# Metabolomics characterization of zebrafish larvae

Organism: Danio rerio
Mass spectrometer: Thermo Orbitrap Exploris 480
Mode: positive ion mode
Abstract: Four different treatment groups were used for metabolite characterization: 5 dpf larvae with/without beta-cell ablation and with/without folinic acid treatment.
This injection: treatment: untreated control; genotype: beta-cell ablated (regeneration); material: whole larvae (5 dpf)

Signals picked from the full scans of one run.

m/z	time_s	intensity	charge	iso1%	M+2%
174.149	437	1.1e5	-	-	-
452.232	437	1.0e5	-	-	-
227.167	438	5.0e5	-	-	-
689.299	438	3.0e5	1	33	-
349.055	438	2.3e5	-	-	-
262.086	438	2.2e5	-	-	-
414.235	438	1.8e5	-	-	-
248.113	438	1.7e5	-	-	-
427.061	438	1.6e5	-	-	-
213.054	438	1.4e5	-	-	-
362.073	438	1.1e5	-	-	-
231.098	438	1.0e5	-	-	-
203.103	438	8.1e4	-	-	-
90.091	438	8.0e4	-	-	-
127.050	438	7.4e4	-	-	-
232.075	438	7.4e4	-	-	-
246.145	438	6.7e5	-	-	-
363.076	438	6.1e5	-	-	-
343.098	438	5.5e5	-	-	-
212.114	438	4.5e5	-	-	-
318.105	438	3.7e5	-	-	-
327.106	438	3.6e5	-	-	-
243.080	438	3.5e5	-	-	-
269.161	438	3.0e5	-	-	-
176.092	438	2.8e5	-	-	-
359.072	438	2.6e5	-	-	-
303.159	438	2.6e5	-	-	-
432.209	438	2.5e5	-	-	-
322.107	438	2.5e5	-	-	-
269.117	438	2.3e5	-	-	-
217.118	438	2.0e5	-	-	-
676.287	438	1.9e5	-	-	-
641.224	438	1.8e5	-	-	-
168.036	438	1.8e5	-	-	-
361.172	438	1.6e5	-	-	-
80.280	438	1.5e5	-	-	-
146.051	438	1.3e5	-	-	-
164.074	438	1.3e5	-	-	-
330.073	438	1.2e5	-	-	-
501.171	438	1.1e5	-	-	-
559.106	438	8.6e4	-	-	-
233.059	438	8.5e4	-	-	-
346.161	438	8.3e4	-	-	-
519.127	439	6.6e5	1	22	-
143.081	439	3.3e5	-	-	-
174.124	439	2.5e5	-	-	-
303.092	439	1.5e5	-	-	-
79.024	439	1.3e5	-	-	-
258.153	439	8.2e4	-	-	-
146.980	440	1.3e5	-	-	-
272.124	440	7.4e4	-	-	-
531.148	440	6.4e5	-	-	-
186.059	440	6.1e5	-	-	-
175.071	440	5.9e5	-	-	-
675.283	440	5.8e5	-	-	-
326.208	440	5.4e5	1	17	-
743.187	440	4.7e5	-	-	-
194.118	440	4.4e5	-	-	-
445.061	440	4.3e5	-	-	-
245.161	440	4.3e5	-	-	-
249.999	440	4.1e5	-	-	-
242.158	440	2.9e5	-	-	-
262.129	440	2.3e5	-	-	-
576.146	440	2.2e5	-	-	-
405.068	440	2.0e5	-	-	-
268.104	440	2.0e5	-	-	-
123.980	440	1.9e5	-	-	-
122.995	440	1.9e5	-	-	-
106.062	440	1.9e5	-	-	-
230.096	440	1.8e5	-	-	-
720.130	440	1.8e5	-	-	-
162.112	440	1.8e5	-	-	-
326.108	440	1.6e5	-	-	-
364.107	440	1.6e5	-	-	-
231.988	440	1.5e5	-	-	-
714.117	440	1.4e5	-	-	-
151.064	440	1.4e5	-	-	-
177.087	440	1.3e5	-	-	-
406.012	440	1.3e5	-	-	-
133.080	440	8.9e4	-	-	-
223.053	440	8.2e4	-	-	-
304.067	441	5.8e5	-	-	-
216.014	441	5.2e5	-	-	-
469.130	441	4.4e5	-	-	-
475.144	441	4.4e5	-	-	-
845.150	441	3.2e5	-	-	-
88.051	441	1.8e5	-	-	-
130.904	441	1.6e5	-	-	-
131.034	441	1.6e5	-	-	-
344.059	441	1.4e5	-	-	-
290.021	441	1.3e5	-	-	-
135.067	441	1.2e5	-	-	-
309.129	441	1.2e5	-	-	-
601.133	442	2.1e5	-	-	-
85.076	442	2.0e5	-	-	-
624.257	442	1.5e5	-	-	-
155.081	442	9.5e4	-	-	-
600.130	442	9.0e4	-	-	-
584.089	442	4.3e5	-	-	-
725.218	442	3.5e5	-	-	-
533.113	442	3.3e5	-	-	-
430.041	442	2.0e5	-	-	-
276.071	442	1.9e5	-	-	-
373.171	442	1.4e5	-	-	-
159.113	442	1.1e5	-	-	-
207.097	442	8.6e4	-	-	-
625.219	443	1.7e5	-	-	-
258.061	443	1.0e5	-	-	-
818.328	444	3.0e5	-	-	-
267.125	444	2.0e5	-	-	-
817.324	444	1.9e5	-	-	-
455.224	444	1.5e5	-	-	-
187.126	444	1.4e5	-	-	-
75.786	444	9.4e4	-	-	-
76.038	444	6.9e5	-	-	-
731.179	444	6.1e5	-	-	-
182.109	444	5.5e5	-	-	-
135.088	444	5.5e5	-	-	-
105.035	444	5.1e5	-	-	-
605.286	444	4.9e5	-	-	-
705.260	444	4.4e5	-	-	-
105.037	444	3.8e5	-	-	-
325.129	444	2.9e5	-	-	-
135.085	444	2.8e5	-	-	-
300.136	444	2.7e5	-	-	-
285.136	444	2.6e5	-	-	-
76.037	444	2.5e5	-	-	-
704.257	444	2.2e5	-	-	-
537.167	444	2.2e5	-	-	-
194.045	444	2.0e5	-	-	-
442.053	444	2.0e5	-	-	-
198.097	444	1.9e5	-	-	-
238.038	444	1.8e5	-	-	-
376.172	444	1.8e5	-	-	-
562.199	444	1.5e5	-	-	-
341.102	444	1.5e5	-	-	-
360.140	444	1.5e5	-	-	-
415.030	444	1.4e5	-	-	-
75.787	444	1.4e5	-	-	-
239.117	444	1.2e5	-	-	-
180.069	444	1.1e5	-	-	-
179.064	444	1.1e5	-	-	-
416.034	445	6.8e5	-	-	-
324.059	445	5.1e5	-	-	-
219.116	445	4.0e5	-	-	-
474.104	445	3.5e5	-	-	-
144.066	445	2.8e5	-	-	-
346.160	445	2.4e5	-	-	-
369.100	445	2.3e5	-	-	-
417.161	445	2.3e5	-	-	-
252.054	445	2.3e5	-	-	-
755.337	445	2.0e5	-	-	-
491.198	445	1.9e5	-	-	-
116.034	445	1.7e5	-	-	-
199.117	445	1.6e5	-	-	-
377.177	445	1.5e5	-	-	-
808.576	445	1.5e5	-	-	-
340.081	445	1.2e5	-	-	-
224.059	445	1.1e5	-	-	-
263.087	446	6.2e5	-	-	-
139.055	446	6.2e5	-	-	-
88.039	446	6.0e5	-	-	-
249.108	446	5.8e5	-	-	-
433.060	446	4.9e5	-	-	-
771.130	446	4.9e5	-	-	-
244.137	446	4.4e5	-	-	-
191.093	446	3.2e5	-	-	-
249.072	446	3.2e5	-	-	-
228.115	446	2.9e5	-	-	-
422.036	446	2.6e5	-	-	-
406.160	446	2.5e5	1	26	-
486.125	446	2.3e5	-	-	-
74.024	446	2.1e5	-	-	-
477.183	446	2.1e5	-	-	-
350.120	446	2.0e5	-	-	-
377.130	446	1.9e5	-	-	-
320.145	446	1.9e5	-	-	-
335.077	446	1.8e5	-	-	-
310.114	446	1.8e5	-	-	-
379.180	446	1.8e5	-	-	-
348.082	446	1.7e5	-	-	-
363.199	446	1.5e5	-	-	-
472.072	446	1.4e5	-	-	-
245.077	446	1.4e5	-	-	-
564.179	446	1.3e5	-	-	-
404.025	446	1.3e5	-	-	-
260.053	446	1.1e5	-	-	-
252.108	446	1.0e5	-	-	-
174.015	446	8.5e4	-	-	-
124.039	446	8.0e4	-	-	-
276.119	446	7.1e5	-	-	-
384.129	446	6.1e5	-	-	-
444.032	446	6.0e5	-	-	-
416.048	446	6.0e5	-	-	-
219.005	446	5.6e5	-	-	-
289.157	446	5.5e5	-	-	-
275.160	446	5.4e5	-	-	-
744.083	446	4.8e5	-	-	-
249.047	446	4.7e5	-	-	-
268.069	446	4.5e5	-	-	-
247.094	446	4.4e5	-	-	-
248.088	446	4.4e5	-	-	-
186.016	446	3.9e5	-	-	-
379.084	446	3.8e5	-	-	-
214.099	446	3.7e5	-	-	-
184.044	446	3.6e5	-	-	-
811.145	446	3.5e5	-	-	-
398.204	446	3.5e5	-	-	-
237.016	446	3.5e5	-	-	-
495.024	446	3.2e5	-	-	-
689.158	446	3.1e5	-	-	-
123.055	446	2.8e5	-	-	-
144.982	446	2.7e5	-	-	-
247.057	446	2.6e5	-	-	-
171.096	446	2.5e5	-	-	-
507.027	446	2.5e5	-	-	-
329.013	446	2.2e5	-	-	-
336.127	446	2.2e5	-	-	-
719.039	446	2.1e5	-	-	-
109.028	446	2.1e5	-	-	-
73.791	446	2.1e5	-	-	-
598.068	446	2.0e5	-	-	-
770.126	446	1.9e5	-	-	-
258.153	446	1.9e5	-	-	-
306.075	446	1.9e5	-	-	-
545.148	446	1.9e5	-	-	-
522.073	446	1.8e5	-	-	-
153.085	446	1.7e5	-	-	-
360.207	446	1.7e5	-	-	-
248.124	446	1.6e5	-	-	-
286.099	446	1.5e5	-	-	-
288.154	446	1.3e5	-	-	-
75.074	446	1.2e5	-	-	-
606.085	446	1.2e5	-	-	-
516.096	446	1.2e5	-	-	-
332.145	446	1.1e5	-	-	-
280.964	446	1.0e5	-	-	-
152.057	446	9.4e4	-	-	-
317.166	446	7.3e4	-	-	-
725.927	447	6.6e5	1	23	17
320.157	447	5.8e5	-	-	-
357.934	447	5.6e5	-	-	-
414.885	447	5.2e5	-	-	-
300.984	447	4.1e5	-	-	-
273.037	447	3.8e5	-	-	-
131.069	447	3.5e5	-	-	-
279.065	447	3.0e5	-	-	-
512.051	447	2.8e5	-	-	-
275.935	447	2.7e5	-	-	-
146.064	447	2.1e5	-	-	-
373.912	447	1.9e5	-	-	-
146.980	447	1.8e5	-	-	-
425.177	447	1.8e5	-	-	-
364.065	447	1.8e5	-	-	-
338.076	447	1.7e5	-	-	-
394.074	447	1.5e5	-	-	-
319.153	447	1.2e5	-	-	-
194.102	447	1.2e5	-	-	-
174.112	447	9.2e4	-	-	-
322.124	447	9.0e4	-	-	-
332.885	447	9.0e4	-	-	-
542.068	447	8.5e4	-	-	-
166.072	447	8.0e4	-	-	-
176.128	448	6.2e5	-	-	-
262.103	448	4.9e5	-	-	-
161.038	448	4.1e5	-	-	-
231.098	448	3.3e5	-	-	-
98.984	448	2.8e5	-	-	-
489.115	448	2.6e5	-	-	-
241.118	448	2.0e5	-	-	-
259.957	448	2.0e5	-	-	-
277.968	448	1.7e5	-	-	-
346.586	448	1.6e5	-	-	-
221.017	448	1.6e5	-	-	-
254.123	448	1.6e5	-	-	-
378.151	448	1.5e5	-	-	-
199.144	448	1.3e5	-	-	-
268.104	448	1.3e5	-	-	-
92.016	448	1.3e5	-	-	-
129.066	448	1.2e5	-	-	-
459.050	448	1.1e5	-	-	-
90.095	448	8.7e4	-	-	-
244.093	448	8.3e4	-	-	-
195.968	448	8.0e4	-	-	-
201.124	448	7.3e4	-	-	-
183.084	448	7.2e4	-	-	-
231.036	448	5.8e5	-	-	-
203.007	448	5.6e5	1	11	14
221.037	448	5.6e5	-	-	-
189.123	448	4.8e5	-	-	-
222.001	448	4.8e5	-	-	-
287.064	448	4.6e5	-	-	-
284.084	448	4.4e5	-	-	-
316.150	448	4.3e5	-	-	-
522.019	448	4.2e5	-	-	-
207.005	448	4.0e5	-	-	-
218.984	448	4.0e5	-	-	-
252.144	448	3.7e5	-	-	-
158.129	448	3.6e5	-	-	-
193.082	448	3.2e5	-	-	-
267.057	448	3.0e5	-	-	-
164.093	448	2.7e5	-	-	-
246.108	448	2.5e5	-	-	-
127.039	448	2.3e5	-	-	-
82.053	448	2.0e5	-	-	-
525.028	448	1.9e5	-	-	-
240.012	448	1.9e5	-	-	-
221.077	448	1.8e5	-	-	-
263.028	448	1.8e5	-	-	-
213.025	448	1.8e5	-	-	-
274.125	448	1.7e5	-	-	-
126.022	448	1.7e5	-	-	-
413.124	448	1.6e5	-	-	-
201.033	448	1.5e5	-	-	-
617.023	448	1.5e5	-	-	-
344.085	448	1.5e5	-	-	-
768.033	448	1.4e5	-	-	-
285.119	448	1.4e5	-	-	-
605.980	448	1.4e5	-	-	-
258.120	448	1.4e5	-	-	-
106.086	448	1.4e5	-	-	-
255.145	448	1.3e5	-	-	-
545.957	448	1.3e5	-	-	-
283.019	448	1.3e5	-	-	-
112.023	448	1.3e5	-	-	-
692.285	448	1.3e5	-	-	-
177.958	448	1.3e5	-	-	-
774.054	448	1.0e5	-	-	-
237.979	448	9.9e4	-	-	-
642.968	448	9.3e4	-	-	-
356.145	448	9.2e4	-	-	-
447.112	448	9.2e4	-	-	-
247.166	448	9.0e4	-	-	-
234.108	448	8.8e4	-	-	-
148.097	448	8.1e4	-	-	-
521.016	448	7.3e4	-	-	-
218.059	449	7.0e5	-	-	-
307.083	449	4.4e5	2	32	-
447.068	449	3.8e5	-	-	-
94.045	449	2.6e5	-	-	-
199.999	449	2.1e5	-	-	-
544.991	449	2.1e5	-	-	-
589.010	449	1.9e5	-	-	-
190.119	449	1.6e5	-	-	-
319.606	449	1.6e5	-	-	-
564.921	449	1.5e5	-	-	-
332.193	449	1.5e5	-	-	-
563.923	449	1.5e5	-	-	-
314.171	449	1.4e5	-	-	-
313.596	449	1.3e5	-	-	-
586.018	449	1.2e5	-	-	-
133.059	449	1.2e5	-	-	-
360.081	449	9.5e4	-	-	-
182.032	449	8.9e4	-	-	-
100.076	449	7.6e4	-	-	-
271.104	450	3.6e5	1	15	-
82.537	450	1.7e5	-	-	-
653.225	450	1.5e5	-	-	-
354.092	450	1.1e5	-	-	-
152.049	450	1.1e5	-	-	-
579.183	450	7.7e4	-	-	-
641.206	450	5.3e5	-	-	-
637.203	450	5.2e5	-	-	-
625.181	450	3.8e5	-	-	-
640.204	450	2.7e5	-	-	-
636.199	450	1.4e5	-	-	-
586.976	450	1.4e5	-	-	-
601.058	450	1.3e5	-	-	-
257.053	450	1.1e5	-	-	-
102.034	450	1.0e5	-	-	-
334.150	450	8.3e4	-	-	-
661.182	450	7.6e4	-	-	-
213.097	450	7.4e4	-	-	-
183.061	451	4.4e5	-	-	-
350.085	451	1.5e5	-	-	-
597.051	451	1.0e5	-	-	-
624.178	451	8.8e4	-	-	-
669.079	451	8.0e4	-	-	-
93.059	452	6.3e5	1	6	-
887.762	452	4.0e5	-	-	-
199.039	452	1.5e5	-	-	-
93.065	452	1.4e5	-	-	-
349.135	452	1.3e5	-	-	-
319.125	452	1.1e5	-	-	-
715.363	452	9.8e4	-	-	-
744.228	452	9.2e4	-	-	-
251.028	452	8.2e4	-	-	-
70.065	452	7.7e4	-	-	-
887.839	452	4.8e5	-	-	-
142.035	452	4.7e5	1	13	-
335.095	452	4.1e5	-	-	-
167.048	452	4.0e5	-	-	-
888.610	452	3.1e5	-	-	-
158.012	452	3.0e5	-	-	-
124.024	452	2.9e5	-	-	-
352.122	452	2.5e5	-	-	-
163.109	452	2.3e5	-	-	-
578.031	452	2.1e5	-	-	-
482.150	452	1.5e5	-	-	-
255.035	452	1.2e5	-	-	-
